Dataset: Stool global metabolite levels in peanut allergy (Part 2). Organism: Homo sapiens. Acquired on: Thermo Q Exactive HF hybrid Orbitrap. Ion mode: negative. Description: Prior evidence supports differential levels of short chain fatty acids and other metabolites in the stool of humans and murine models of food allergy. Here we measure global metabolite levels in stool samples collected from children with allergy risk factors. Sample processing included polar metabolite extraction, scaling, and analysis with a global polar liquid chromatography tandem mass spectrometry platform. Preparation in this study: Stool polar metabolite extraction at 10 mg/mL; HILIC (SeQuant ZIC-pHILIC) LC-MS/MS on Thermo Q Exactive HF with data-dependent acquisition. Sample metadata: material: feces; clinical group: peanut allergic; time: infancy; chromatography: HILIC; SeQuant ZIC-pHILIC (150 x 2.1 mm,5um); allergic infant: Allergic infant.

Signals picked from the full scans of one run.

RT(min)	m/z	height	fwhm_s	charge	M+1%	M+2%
7.55	108.0444	6.0e4	10	-	-	-
7.55	121.7909	5.2e4	15	-	-	-
7.58	116.0340	1.8e5	13	-	-	-
7.58	210.0882	1.8e5	18	-	-	-
7.58	150.0550	1.5e5	11	-	-	-
7.58	184.0608	1.2e5	20	-	-	-
7.58	86.3702	1.2e5	8	-	-	-
7.58	181.0554	1.0e5	8	-	-	-
7.58	326.0726	6.0e4	20	-	-	-
7.58	107.8872	5.8e4	15	-	-	-
7.58	77.7611	5.0e4	23	-	-	-
7.58	262.0930	4.5e4	24	-	-	-
7.60	377.1354	2.2e5	10	-	-	-
7.60	274.1663	2.0e5	13	-	-	-
7.60	131.0836	1.9e5	11	-	-	-
7.60	328.0884	1.9e5	19	-	-	-
7.60	117.0549	1.9e5	25	-	-	-
7.60	190.0716	1.6e5	11	-	-	-
7.60	143.4454	1.6e5	16	-	-	-
7.60	142.6971	1.4e5	8	-	-	-
7.60	100.0395	1.3e5	8	-	-	-
7.60	140.0346	1.3e5	8	-	-	-
7.60	107.8803	1.3e5	15	-	-	-
7.60	229.0713	1.2e5	18	-	-	-
7.60	237.0728	1.2e5	8	-	-	-
7.60	370.0991	1.2e5	11	-	-	-
7.60	77.9440	1.2e5	13	-	-	-
7.60	215.0821	1.2e5	13	-	-	-
7.60	86.3652	1.1e5	11	-	-	-
7.60	121.7884	1.1e5	13	-	-	-
7.60	96.2282	1.0e5	9	-	-	-
7.60	90.0268	8.7e4	17	-	-	-
7.60	170.0794	5.6e4	8	-	-	-
7.60	230.1145	5.5e4	23	-	-	-
7.60	513.2821	5.0e4	16	-	-	-
7.60	219.0772	4.9e4	15	-	-	-
7.60	231.0873	4.4e4	15	-	-	-
7.60	252.0984	4.4e4	11	-	-	-
7.63	143.0091	2.4e5	26	-	-	-
7.63	363.0810	2.0e5	13	-	-	-
7.63	260.0633	1.9e5	15	-	-	-
7.63	152.0016	1.8e5	23	-	-	-
7.63	183.1020	1.6e5	8	-	-	-
7.63	159.0656	1.5e5	30	-	-	-
7.63	259.1186	1.2e5	13	-	-	-
7.63	283.0782	1.1e5	10	-	-	-
7.63	320.0732	1.1e5	7	-	-	-
7.63	199.0718	5.1e4	15	-	-	-
7.63	261.1817	5.1e4	13	-	-	-
7.66	141.0552	1.5e5	15	-	-	-
7.66	88.0393	1.3e5	15	-	-	-
7.66	187.0971	1.1e5	15	-	-	-
7.66	130.0333	5.1e4	15	-	-	-
7.69	100.9845	3.2e5	18	-	-	-
7.69	239.0671	3.2e5	18	-	-	-
7.69	123.9879	2.1e5	15	-	-	-
7.69	143.0346	1.8e5	18	-	-	-
7.69	184.0720	1.6e5	13	-	-	-
7.69	131.0837	1.4e5	13	-	-	-
7.69	115.0755	1.4e5	31	-	-	-
7.69	245.1392	1.4e5	7	-	-	-
7.69	195.0486	1.3e5	13	-	-	-
7.69	343.1512	1.1e5	8	-	-	-
7.69	217.0285	9.6e4	8	-	-	-
7.69	213.0510	7.9e4	7	-	-	-
7.69	274.0930	6.6e4	15	-	-	-
7.71	265.1195	3.0e5	13	-	-	-
7.71	236.0594	2.3e5	10	-	-	-
7.71	132.0905	2.1e5	15	-	-	-
7.71	185.0450	2.1e5	13	-	-	-
7.71	272.0445	2.0e5	11	-	-	-
7.71	291.0943	1.8e5	7	-	-	-
7.71	157.0501	1.7e5	12	-	-	-
7.71	212.0559	1.5e5	13	-	-	-
7.71	355.0990	1.3e5	12	-	-	-
7.71	223.0971	1.2e5	15	-	-	-
7.71	353.0835	1.0e5	8	-	-	-
7.71	301.1405	9.8e4	17	-	-	-
7.71	125.0347	7.4e4	31	-	-	-
7.74	241.0829	3.5e5	12	-	-	-
7.74	173.0448	2.2e5	16	-	-	-
7.74	371.1349	2.2e5	10	-	-	-
7.74	162.0481	1.5e5	10	-	-	-
7.74	257.0666	1.2e5	18	-	-	-
7.74	241.1079	1.1e5	15	-	-	-
7.74	128.0162	1.0e5	8	-	-	-
7.74	217.0825	9.4e4	11	-	-	-
7.74	77.9449	5.2e4	28	-	-	-
7.74	100.0517	4.6e4	8	-	-	-
7.77	121.0287	2.6e5	8	-	-	-
7.77	323.0882	2.2e5	8	-	-	-
7.77	263.0771	1.9e5	12	-	-	-
7.77	127.0393	1.5e5	10	-	-	-
7.77	310.0795	1.3e5	12	-	-	-
7.77	107.8793	1.0e5	26	-	-	-
7.77	326.1105	8.9e4	8	-	-	-
7.77	129.0547	8.5e4	23	-	-	-
7.77	326.0385	5.4e4	18	-	-	-
7.77	337.0538	5.0e4	7	-	-	-
7.77	77.7722	4.9e4	31	-	-	-
